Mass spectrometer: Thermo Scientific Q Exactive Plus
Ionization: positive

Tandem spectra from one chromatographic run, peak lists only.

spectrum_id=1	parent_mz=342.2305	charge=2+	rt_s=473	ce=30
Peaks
73.0287(0.28)
80.0546(0.25)
89.0597(1.00)
102.0674(0.23)
133.0859(0.73)
177.1124(0.44)
193.0494(0.29)
199.1252(0.36)
221.1382(0.21)
243.1513(0.21)

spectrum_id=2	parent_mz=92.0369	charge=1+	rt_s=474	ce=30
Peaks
52.0189(0.35)
68.1048(1.00)
68.7190(0.18)
89.0021(0.64)

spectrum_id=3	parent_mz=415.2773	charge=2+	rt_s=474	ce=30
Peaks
73.0290(0.08)
87.0441(0.29)
89.0598(1.00)
103.0390(0.13)
131.0703(0.07)
133.0859(0.56)
177.1120(0.19)
767.4649(0.14)
784.4872(0.14)
785.4877(0.07)

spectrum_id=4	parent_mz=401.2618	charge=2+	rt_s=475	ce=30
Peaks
73.0289(0.16)
80.0547(0.14)
87.0441(0.10)
89.0598(1.00)
102.0675(0.11)
133.0858(0.54)
177.1121(0.20)
221.1385(0.15)
384.2354(0.37)
384.7370(0.14)

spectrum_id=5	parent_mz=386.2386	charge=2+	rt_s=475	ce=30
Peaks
59.0498(0.18)
73.0289(0.20)
87.0442(0.38)
89.0598(1.00)
103.0389(0.84)
103.0754(0.17)
133.0859(0.61)
177.1121(0.25)
221.1385(0.20)
369.2119(0.16)

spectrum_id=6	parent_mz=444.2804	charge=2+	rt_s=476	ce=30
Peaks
68.0825(0.11)
73.0289(0.06)
87.0442(1.00)
89.0598(0.19)
101.0599(0.07)
103.0390(0.06)
131.0704(0.06)
133.0860(0.15)
427.2533(0.11)
444.2867(0.09)

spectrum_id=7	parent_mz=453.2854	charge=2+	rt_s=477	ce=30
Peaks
73.0290(0.07)
80.0548(0.07)
87.0442(1.00)
89.0598(0.65)
131.0704(0.09)
133.0859(0.44)
177.1121(0.18)
221.1385(0.08)
435.7664(0.19)
436.2660(0.10)

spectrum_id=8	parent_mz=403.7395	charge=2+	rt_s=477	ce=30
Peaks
89.0597(1.00)
133.0858(0.53)
166.0901(0.16)
210.1163(0.15)
232.1292(0.16)
395.2269(0.27)
525.2860(0.12)
569.3126(0.20)
613.3381(0.24)
657.3663(0.16)

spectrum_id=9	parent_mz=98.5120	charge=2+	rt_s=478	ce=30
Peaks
53.0394(0.12)
55.0549(0.13)
57.9354(0.16)
68.1681(0.38)
72.9376(0.17)
79.0547(0.28)
81.0702(1.00)
87.0041(0.30)
113.9639(0.22)
131.9746(0.18)

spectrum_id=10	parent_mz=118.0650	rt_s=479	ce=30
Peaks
68.1785(1.00)
77.6075(0.16)
97.4239(0.50)

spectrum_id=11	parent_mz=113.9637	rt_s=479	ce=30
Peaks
55.6491(0.97)
65.0559(0.84)
66.1399(0.85)
79.8774(1.00)
88.8568(0.80)
94.3481(1.00)
97.4249(0.97)
97.9153(0.99)

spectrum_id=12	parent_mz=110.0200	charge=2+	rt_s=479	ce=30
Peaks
52.5140(0.34)
52.5178(0.24)
68.2016(1.00)
68.2056(0.63)
97.4218(0.67)
97.9451(0.29)
146.0543(0.31)

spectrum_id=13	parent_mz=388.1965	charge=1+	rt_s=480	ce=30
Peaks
66.9072(0.71)
83.1134(0.68)
87.0441(1.00)
89.0597(0.90)
193.0502(0.87)
357.1704(0.79)
371.2317(0.80)

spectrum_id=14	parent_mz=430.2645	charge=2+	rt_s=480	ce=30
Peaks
68.0861(0.21)
73.0288(0.26)
87.0441(0.60)
89.0597(1.00)
103.0388(0.52)
103.0755(0.18)
133.0857(0.61)
177.1119(0.20)
308.1137(0.23)
430.2607(0.14)

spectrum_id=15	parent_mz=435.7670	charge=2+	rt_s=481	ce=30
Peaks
73.0288(0.11)
85.0286(0.06)
87.0441(1.00)
89.0597(0.65)
113.0598(0.06)
131.0699(0.09)
133.0859(0.37)
177.1120(0.15)
221.1378(0.11)
236.0918(0.08)

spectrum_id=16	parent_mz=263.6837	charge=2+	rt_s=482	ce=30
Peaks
72.0812(1.00)
84.0810(0.14)
86.0965(0.38)
98.0963(0.12)
111.6017(0.14)
118.0861(0.30)
128.0704(0.29)
134.6046(0.12)
141.1387(0.16)
268.2010(0.12)

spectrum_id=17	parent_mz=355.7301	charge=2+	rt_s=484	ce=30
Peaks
59.0497(0.29)
73.0288(0.37)
80.0546(0.27)
87.0441(0.14)
89.0597(1.00)
102.0675(0.18)
133.0858(0.54)
177.1120(0.40)
199.1254(0.20)
221.1375(0.20)

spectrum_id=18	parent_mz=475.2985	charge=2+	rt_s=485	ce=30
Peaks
73.0288(0.11)
87.0442(1.00)
89.0598(0.80)
131.0709(0.09)
133.0859(0.45)
177.1122(0.17)
221.1392(0.07)
228.6439(0.07)
457.7811(0.16)
458.2795(0.09)

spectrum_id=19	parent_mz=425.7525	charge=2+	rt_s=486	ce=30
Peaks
89.0598(1.00)
133.0859(0.52)
177.1122(0.19)
210.1167(0.13)
232.1297(0.14)
417.2381(0.27)
569.3142(0.14)
613.3405(0.20)
657.3674(0.21)
701.3929(0.16)

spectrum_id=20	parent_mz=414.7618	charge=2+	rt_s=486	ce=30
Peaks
73.0289(0.16)
80.0547(0.14)
87.0441(0.12)
89.0598(1.00)
102.0675(0.11)
133.0858(0.56)
177.1121(0.24)
199.1252(0.12)
221.1385(0.15)
406.2485(0.08)

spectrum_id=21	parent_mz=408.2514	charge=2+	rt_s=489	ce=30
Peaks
73.0288(0.16)
80.0546(0.14)
87.0442(0.39)
89.0597(1.00)
103.0389(0.77)
128.1069(0.34)
133.0858(0.60)
177.1123(0.25)
221.1387(0.19)
391.2250(0.14)

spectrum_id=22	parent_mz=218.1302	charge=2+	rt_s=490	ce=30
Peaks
57.0706(0.15)
58.9956(0.43)
60.0814(0.15)
85.0286(1.00)
86.9900(0.56)
105.0006(0.24)
195.1273(0.12)
258.1702(0.20)
272.1855(0.22)
314.2325(0.35)

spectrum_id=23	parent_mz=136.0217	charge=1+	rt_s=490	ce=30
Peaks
50.9329(0.36)
51.0208(0.34)
52.6454(0.32)
70.2098(0.45)
89.3507(0.31)
89.5738(0.37)
98.3166(0.37)
99.6698(0.40)
106.8341(0.31)
136.0219(1.00)

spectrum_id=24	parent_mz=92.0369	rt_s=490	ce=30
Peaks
52.0189(0.32)
67.9939(1.00)
67.9978(0.33)
89.0021(0.54)

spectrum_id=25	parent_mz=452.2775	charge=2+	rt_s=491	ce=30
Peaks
73.0288(0.13)
87.0442(0.60)
89.0598(1.00)
103.0388(0.58)
131.0704(0.14)
133.0859(0.59)
177.1121(0.17)
426.2459(0.21)
434.7577(0.15)
435.2554(0.14)

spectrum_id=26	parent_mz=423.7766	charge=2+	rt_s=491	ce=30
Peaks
73.0289(0.13)
80.0548(0.12)
87.0442(0.13)
89.0598(1.00)
102.0676(0.11)
133.0859(0.53)
177.1121(0.20)
221.1383(0.13)
406.2486(0.24)
406.7500(0.14)

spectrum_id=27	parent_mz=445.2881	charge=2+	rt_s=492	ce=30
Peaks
73.0289(0.15)
80.0547(0.11)
87.0441(0.12)
89.0598(1.00)
133.0858(0.61)
177.1121(0.24)
221.1385(0.15)
428.2616(0.32)
428.7634(0.15)
436.7750(0.17)

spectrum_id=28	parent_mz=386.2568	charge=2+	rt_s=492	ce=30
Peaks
73.0288(0.27)
80.0546(0.17)
89.0597(1.00)
102.0673(0.19)
133.0858(0.65)
177.1122(0.23)
199.1252(0.17)
221.1385(0.22)
340.2097(0.27)
369.2297(0.25)

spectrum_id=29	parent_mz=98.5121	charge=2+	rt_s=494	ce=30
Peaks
57.9355(0.12)
71.0498(0.11)
72.9376(0.09)
79.0546(0.31)
81.0703(1.00)
87.0040(0.35)
88.0044(0.10)
97.0097(0.13)
113.9639(0.22)
131.9743(0.13)

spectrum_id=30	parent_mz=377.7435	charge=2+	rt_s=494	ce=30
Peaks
68.5277(0.18)
73.0289(0.32)
80.0548(0.28)
87.0442(0.15)
89.0598(1.00)
133.0861(0.55)
177.1122(0.42)
199.1256(0.17)
221.1384(0.25)
243.1514(0.14)

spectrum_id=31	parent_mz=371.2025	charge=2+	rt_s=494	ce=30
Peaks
89.0598(0.09)
111.0440(0.06)
124.0756(0.25)
125.0835(0.20)
129.0542(0.08)
147.0651(0.13)
166.0861(0.30)
308.6603(0.07)
326.1500(0.21)
371.2020(1.00)

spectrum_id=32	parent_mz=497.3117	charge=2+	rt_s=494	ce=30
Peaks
73.0289(0.10)
87.0442(1.00)
89.0597(0.68)
131.0703(0.12)
133.0858(0.40)
177.1118(0.19)
228.6441(0.11)
250.6567(0.08)
479.7940(0.18)
480.2964(0.12)

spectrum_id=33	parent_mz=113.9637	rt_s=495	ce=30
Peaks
55.9792(0.79)
55.9819(0.81)
69.0955(0.73)
80.0128(0.76)
87.9504(0.86)
88.1010(0.80)
97.0967(1.00)
102.9007(0.78)
106.0654(0.76)
109.1282(0.90)

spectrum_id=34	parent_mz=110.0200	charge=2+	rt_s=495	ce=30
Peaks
67.9757(0.92)
67.9799(1.00)
79.4060(0.22)
82.3092(0.28)
85.8742(0.22)
86.7759(0.24)
97.4249(0.96)
135.5368(0.25)
204.3728(0.23)

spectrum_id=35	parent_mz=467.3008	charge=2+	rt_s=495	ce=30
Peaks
73.0289(0.13)
87.0443(0.19)
89.0598(1.00)
133.0859(0.63)
177.1122(0.21)
221.1384(0.13)
428.2625(0.14)
436.7746(0.10)
450.2749(0.13)
458.7879(0.11)

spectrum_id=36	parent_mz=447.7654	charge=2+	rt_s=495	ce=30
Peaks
89.0598(1.00)
133.0859(0.48)
177.1125(0.17)
188.1030(0.18)
210.1163(0.16)
232.1293(0.14)
439.2499(0.23)
613.3441(0.15)
657.3672(0.22)
701.3927(0.16)

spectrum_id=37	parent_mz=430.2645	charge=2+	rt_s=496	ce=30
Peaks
73.0289(0.17)
87.0442(0.34)
89.0598(1.00)
102.0675(0.12)
103.0390(0.73)
133.0860(0.58)
177.1122(0.20)
221.1382(0.12)
413.2384(0.12)
421.7516(0.16)

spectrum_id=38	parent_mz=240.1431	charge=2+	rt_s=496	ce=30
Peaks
57.0705(0.35)
58.9957(0.63)
85.0286(1.00)
86.9901(0.90)
95.0856(0.23)
105.0005(0.54)
162.1125(0.25)
288.1804(0.18)
302.1962(0.46)
358.2589(0.73)

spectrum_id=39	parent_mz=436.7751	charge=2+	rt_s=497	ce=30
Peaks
73.0288(0.15)
80.0547(0.13)
87.0441(0.17)
89.0597(1.00)
102.0675(0.09)
103.0389(0.12)
133.0858(0.58)
177.1120(0.25)
199.1251(0.11)
221.1383(0.15)

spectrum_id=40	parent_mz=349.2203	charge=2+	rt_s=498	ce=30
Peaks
68.2084(0.12)
73.0289(1.00)
89.0597(0.92)
102.0677(0.12)
133.0857(0.50)
177.1118(0.19)
221.1381(0.11)
287.2009(0.19)
305.2104(0.21)
318.1966(0.25)

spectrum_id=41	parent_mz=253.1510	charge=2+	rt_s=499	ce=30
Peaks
67.0547(0.24)
81.0700(0.26)
85.0285(1.00)
95.0855(0.26)
98.9841(0.44)
109.1012(0.30)
122.0268(0.34)
155.6045(0.30)
162.6120(0.45)
183.6358(0.26)

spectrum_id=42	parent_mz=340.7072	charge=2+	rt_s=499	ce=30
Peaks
73.0288(0.93)
80.0546(0.18)
87.0441(0.11)
89.0597(1.00)
117.0546(0.09)
133.0857(0.58)
177.1123(0.21)
199.1252(0.10)
221.1381(0.09)
318.1975(0.13)

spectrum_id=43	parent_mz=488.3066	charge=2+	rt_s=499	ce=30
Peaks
68.0618(0.16)
73.0289(0.87)
87.0441(1.00)
89.0597(0.98)
97.4262(0.11)
101.0596(0.66)
103.0390(0.20)
133.0858(0.69)
177.1120(0.21)
471.2825(0.26)

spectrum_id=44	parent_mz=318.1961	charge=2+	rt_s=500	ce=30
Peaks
58.0420(0.05)
67.9630(0.11)
73.0288(0.21)
80.0547(0.19)
87.0441(0.06)
89.0597(1.00)
97.4268(0.06)
102.0676(0.11)
133.0858(0.45)
177.1119(0.17)

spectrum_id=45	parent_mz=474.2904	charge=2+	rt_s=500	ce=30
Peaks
70.0656(0.38)
87.0442(0.52)
89.0598(0.97)
103.0389(0.58)
120.0804(0.13)
133.0858(0.60)
177.1122(0.20)
229.1549(1.00)
448.2610(0.15)
456.7716(0.20)

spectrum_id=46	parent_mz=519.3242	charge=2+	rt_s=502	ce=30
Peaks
73.0288(0.12)
80.0548(0.09)
87.0442(1.00)
89.0598(0.78)
131.0705(0.10)
133.0859(0.50)
177.1121(0.14)
228.6439(0.09)
501.8049(0.15)
502.3178(0.11)

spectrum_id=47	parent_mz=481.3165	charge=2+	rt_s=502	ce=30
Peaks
87.0442(0.32)
89.0598(1.00)
103.0389(0.13)
133.0859(0.57)
177.1120(0.17)
472.8044(0.10)
473.3044(0.06)
899.5373(0.09)
916.5647(0.19)
917.5711(0.11)

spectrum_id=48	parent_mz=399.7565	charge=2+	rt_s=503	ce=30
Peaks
59.0498(0.44)
73.0289(0.29)
80.0547(0.19)
89.0598(1.00)
117.0911(0.19)
133.0859(0.71)
177.1121(0.32)
199.1248(0.20)
221.1386(0.30)
383.2638(0.18)

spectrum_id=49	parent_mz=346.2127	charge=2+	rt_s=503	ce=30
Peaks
84.0809(0.13)
86.0966(0.22)
110.0601(0.07)
124.0757(0.12)
125.0834(0.32)
166.0861(0.20)
276.1707(0.09)
283.6703(0.09)
337.2071(0.06)
346.2126(1.00)

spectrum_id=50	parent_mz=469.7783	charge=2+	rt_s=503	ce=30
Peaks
89.0597(1.00)
133.0857(0.52)
177.1121(0.17)
188.1030(0.13)
210.1166(0.13)
232.1295(0.12)
461.2645(0.17)
657.3666(0.16)
701.3922(0.20)
745.4188(0.17)

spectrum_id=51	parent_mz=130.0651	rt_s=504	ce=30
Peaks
70.6059(0.89)
88.7758(0.82)
105.3454(1.00)
108.0685(1.00)

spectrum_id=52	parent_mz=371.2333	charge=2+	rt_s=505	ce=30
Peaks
68.2684(0.15)
73.0288(1.00)
89.0597(0.90)
101.0597(0.31)
129.0543(0.21)
133.0859(0.53)
147.0652(0.29)
177.1123(0.20)
340.2097(0.41)
340.7097(0.14)

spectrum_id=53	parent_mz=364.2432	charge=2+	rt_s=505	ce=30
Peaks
59.0497(1.00)
73.0288(0.21)
87.0440(0.12)
89.0598(0.94)
103.0753(0.76)
133.0862(0.54)
147.1014(0.18)
177.1118(0.28)
347.2163(0.10)
355.7303(0.23)

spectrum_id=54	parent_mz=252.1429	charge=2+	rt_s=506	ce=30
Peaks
60.0814(0.23)
67.0547(0.21)
81.0702(0.21)
85.0286(0.67)
88.0394(1.00)
95.0853(0.22)
98.9842(0.17)
162.1125(0.29)
169.1044(0.16)
416.2459(0.25)

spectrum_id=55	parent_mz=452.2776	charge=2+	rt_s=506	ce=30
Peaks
73.0288(0.13)
80.0547(0.12)
87.0442(0.41)
89.0598(1.00)
102.0676(0.11)
103.0389(0.77)
133.0859(0.61)
177.1122(0.21)
435.2509(0.12)
443.7647(0.14)

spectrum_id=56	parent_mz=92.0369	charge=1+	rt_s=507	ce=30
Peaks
52.0188(0.54)
89.0022(1.00)

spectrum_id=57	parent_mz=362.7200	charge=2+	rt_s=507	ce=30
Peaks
73.0289(1.00)
80.0548(0.09)
87.0443(0.09)
89.0598(0.99)
102.0675(0.14)
124.0807(0.10)
133.0859(0.54)
177.1118(0.24)
199.1257(0.12)
340.2093(0.12)

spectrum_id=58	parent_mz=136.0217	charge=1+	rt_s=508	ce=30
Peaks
51.9722(0.12)
62.8963(0.15)
67.9100(1.00)
136.0217(0.47)

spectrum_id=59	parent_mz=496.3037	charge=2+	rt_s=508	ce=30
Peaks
73.0290(0.13)
80.0547(0.13)
87.0441(0.58)
89.0597(1.00)
103.0389(0.63)
133.0859(0.64)
147.0658(0.12)
177.1120(0.28)
470.2726(0.12)
478.7862(0.22)

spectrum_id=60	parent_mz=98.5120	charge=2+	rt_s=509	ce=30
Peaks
57.9355(0.17)
67.9486(0.41)
67.9526(0.13)
72.9375(0.18)
79.0546(0.39)
81.0701(1.00)
87.0041(0.37)
98.5119(0.15)
113.9637(0.25)
131.9743(0.18)
